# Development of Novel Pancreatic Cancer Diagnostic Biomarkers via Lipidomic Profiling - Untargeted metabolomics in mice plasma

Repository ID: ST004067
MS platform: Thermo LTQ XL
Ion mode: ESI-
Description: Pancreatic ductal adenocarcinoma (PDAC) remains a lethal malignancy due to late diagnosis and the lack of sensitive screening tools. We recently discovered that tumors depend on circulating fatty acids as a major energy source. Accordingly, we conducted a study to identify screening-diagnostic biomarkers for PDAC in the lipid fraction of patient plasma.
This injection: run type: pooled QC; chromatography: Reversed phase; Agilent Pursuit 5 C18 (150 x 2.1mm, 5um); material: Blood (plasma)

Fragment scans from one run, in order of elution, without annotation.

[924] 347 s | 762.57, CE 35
716.73 100
701.68 32
716.07 23
702.73 16
597.71 14
705.72 9
706.77 8
598.62 7
689.74 6
662.64 5
661.66 4
675.70 4
743.72 4
690.78 4
703.81 3
676.63 3
719.02 2
693.82 2

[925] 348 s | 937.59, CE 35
802.60 100
803.73 9
327.35 5
492.60 3
431.47 2

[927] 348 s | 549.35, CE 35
414.36 100
370.39 25

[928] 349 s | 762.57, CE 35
716.69 100
701.67 22
715.95 19
597.53 13
705.81 11
702.72 10
661.59 8
706.80 7
703.93 7
598.69 6
662.66 6
744.72 4
743.83 4
705.04 4
690.75 4
433.55 3
689.72 3
712.70 3
675.86 2
434.51 2

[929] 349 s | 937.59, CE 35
802.65 100
803.69 7
327.36 4
492.60 4

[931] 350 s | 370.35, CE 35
323.53 100
325.52 50
324.54 30
307.51 27
351.54 22
297.41 14
327.39 11
326.57 9
352.50 9
301.09 6
292.49 6
264.48 5
311.27 5
276.25 5
308.45 5
353.39 5
341.16 5
281.98 4
239.40 4
342.40 4
262.91 4
209.30 4
118.05 4
337.05 3
283.27 3
267.41 3
241.37 3
285.10 2
250.99 2
333.41 2
252.59 2

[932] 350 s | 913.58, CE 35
778.63 100
776.76 14
303.39 6
779.77 4
492.49 2
735.61 2

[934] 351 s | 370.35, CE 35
323.43 100
325.44 29
324.40 29
351.52 17
307.31 17
339.19 9
341.38 9
297.52 8
118.06 8
285.06 5
327.35 4
352.95 4
311.31 4
326.48 3
354.55 3
267.18 3
292.51 3
253.33 3
255.25 3
265.45 3
309.43 2
241.46 2

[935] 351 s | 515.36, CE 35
380.47 100
471.59 7
247.15 3
336.57 2

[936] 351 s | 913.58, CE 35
778.63 100
776.64 8
303.41 5
492.44 3

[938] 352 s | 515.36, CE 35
380.44 100
471.50 5
247.02 2
336.46 2

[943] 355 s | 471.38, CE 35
336.27 100
378.53 32
426.57 32
172.96 25
428.52 20
440.13 20
409.53 19
370.54 17
229.20 13
215.08 13
148.90 13
453.30 12
380.88 12
411.61 12
367.47 12
143.11 10
383.65 10
441.18 9
159.95 9
140.97 8
312.45 7
338.37 7
415.67 6
353.52 6
438.61 6
268.98 5
401.54 5
379.44 3
451.48 3

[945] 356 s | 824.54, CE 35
764.51 100

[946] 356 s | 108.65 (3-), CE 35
108.96 100

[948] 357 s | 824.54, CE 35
764.74 100
764.12 25
279.26 4

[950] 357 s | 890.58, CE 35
754.78 100
755.77 48
754.17 20
279.37 7
838.69 3
492.54 3
711.69 2
431.33 2

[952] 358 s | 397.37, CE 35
351.54 100
353.49 64
352.53 58
335.32 34
355.56 32
325.30 29
378.34 21
379.48 21
334.28 16
354.56 13
294.28 11
336.58 10
306.57 9
283.36 9
241.22 8
338.58 7
286.51 7
341.39 5
308.36 4
365.39 4
356.50 4
209.22 3
367.46 3
221.14 3
297.33 3
305.40 3
377.59 3
200.28 3
225.13 3
321.55 3
167.03 3

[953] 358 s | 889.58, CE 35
754.60 100
752.53 10
279.32 6
838.62 6
755.63 5
419.35 4
283.35 3
839.71 3
581.46 2
284.41 2

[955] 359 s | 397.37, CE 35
351.44 100
353.53 55
335.26 41
379.10 31
354.58 29
352.49 26
355.51 25
297.48 20
325.53 17
328.82 16
306.23 12
350.52 11
312.34 10
336.17 10
356.48 9
339.32 8
367.34 7
337.23 7
309.55 6
379.72 5
241.31 5
380.38 5
361.57 4
293.36 4
311.16 3
376.47 3
369.69 2
115.11 2
381.60 2
366.47 2

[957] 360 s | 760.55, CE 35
714.70 100
327.38 13
253.30 9
450.39 5
283.26 3
699.58 2

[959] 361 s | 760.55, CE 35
714.56 100
253.20 5
283.41 5
327.39 4
450.52 3
712.84 2

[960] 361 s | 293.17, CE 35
236.11 100
221.37 70
249.28 51
259.36 17
197.37 16
206.03 15
137.90 14
231.12 11
165.76 11
220.14 9
261.12 9
275.02 9
179.13 8
193.29 7
273.26 6
165.04 6
250.35 6
96.50 5
225.17 5
180.19 5
182.01 5
233.37 4
237.32 4
234.22 3
251.03 3
238.32 3

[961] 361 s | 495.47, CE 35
451.58 100
433.54 71
477.73 61
450.93 53
449.82 52
452.53 39
395.46 32
427.54 28
426.61 27
423.49 25
475.76 18
434.46 17
478.80 16
432.61 16
476.68 15
326.60 14
463.49 13
465.80 13
205.14 12
203.99 12
211.21 12
428.66 12
453.68 12
268.34 11
402.48 11
350.93 10
474.75 10
464.54 10
379.78 9
323.51 9
311.00 9
414.19 8
377.23 8
224.30 8
338.46 8
325.48 8

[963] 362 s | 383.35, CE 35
339.48 100
337.42 76
338.31 53
365.49 43
321.36 40
340.35 29
311.43 28
364.51 27
353.23 16
366.41 12
283.37 12
227.04 10
198.04 9
253.35 8
298.28 8
257.32 7
307.06 7
267.57 7
322.47 7
312.32 7
314.37 7
351.34 6
323.40 5
297.06 5
265.39 5
269.44 4
325.30 4
159.96 4
294.26 3
255.44 3
207.29 3
341.30 3
347.49 2
296.38 2
310.00 2
362.35 2

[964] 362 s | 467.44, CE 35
423.58 100
422.71 53
395.55 51
421.63 47
449.74 20
424.68 13
381.56 12
448.52 11
405.65 10
367.47 10
447.61 9
398.45 8
408.62 8
450.50 7
171.03 6
406.72 6
399.49 6
420.71 6
392.92 6
284.14 6
436.58 5
340.29 5
394.78 5
431.79 4
199.13 4
409.89 4
425.69 4
380.49 4
138.98 3
364.35 3
437.72 3
265.16 3
467.72 3
410.67 3
253.31 3
232.99 3

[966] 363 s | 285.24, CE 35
239.24 100
241.33 94
267.35 78
240.24 39
223.26 36
181.06 26
216.09 20
224.21 17
217.25 17
256.66 16
254.26 15
243.15 14
172.71 10
241.96 10
255.27 8
225.30 7
212.33 6
266.43 6
128.95 6
152.95 6
123.16 5
173.35 5
199.25 5

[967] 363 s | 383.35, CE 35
339.43 100
337.44 60
338.34 31
321.39 28
365.47 23
340.55 20
311.44 14
322.42 11
315.53 10
293.10 10
255.23 7
314.22 7
336.51 7
348.12 5
305.40 4
366.52 4
253.44 4
362.81 4
320.32 3
189.24 3
326.17 3
351.12 3
222.54 3
368.25 3
349.18 3
227.33 3
325.27 3
309.36 2

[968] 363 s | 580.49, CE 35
534.68 100
561.72 16
535.59 12
559.53 7
507.44 6
517.66 6
511.42 6
533.63 6
536.71 5
549.44 5
481.71 5
505.66 5
521.75 4
449.58 3
562.81 3
537.66 3
518.68 3
547.46 2
465.77 2
340.55 2
508.14 2
193.97 2
513.49 2
550.73 2

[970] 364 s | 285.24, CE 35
239.35 100
241.24 72
223.17 56
240.43 41
267.12 39
268.32 27
213.21 25
181.13 24
200.16 13
242.06 9
216.94 8
253.17 8
257.10 8
198.30 7
243.12 7
227.36 6
264.14 6
175.97 6
199.20 6
172.00 6
92.56 4
171.02 4
140.98 4
167.19 4
185.01 4
183.97 3
126.65 3
195.43 3
157.10 2

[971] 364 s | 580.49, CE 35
534.70 100
535.68 25
561.61 16
533.72 13
559.88 7
423.54 7
563.70 6
562.69 5
519.82 5
536.70 5
518.73 5
521.73 4
289.67 4
325.41 3
467.80 3
501.72 3
550.18 3
445.51 3
503.74 3
311.55 3
351.46 2
353.34 2
491.89 2
537.56 2
481.35 2
502.72 2
463.86 2
560.57 2
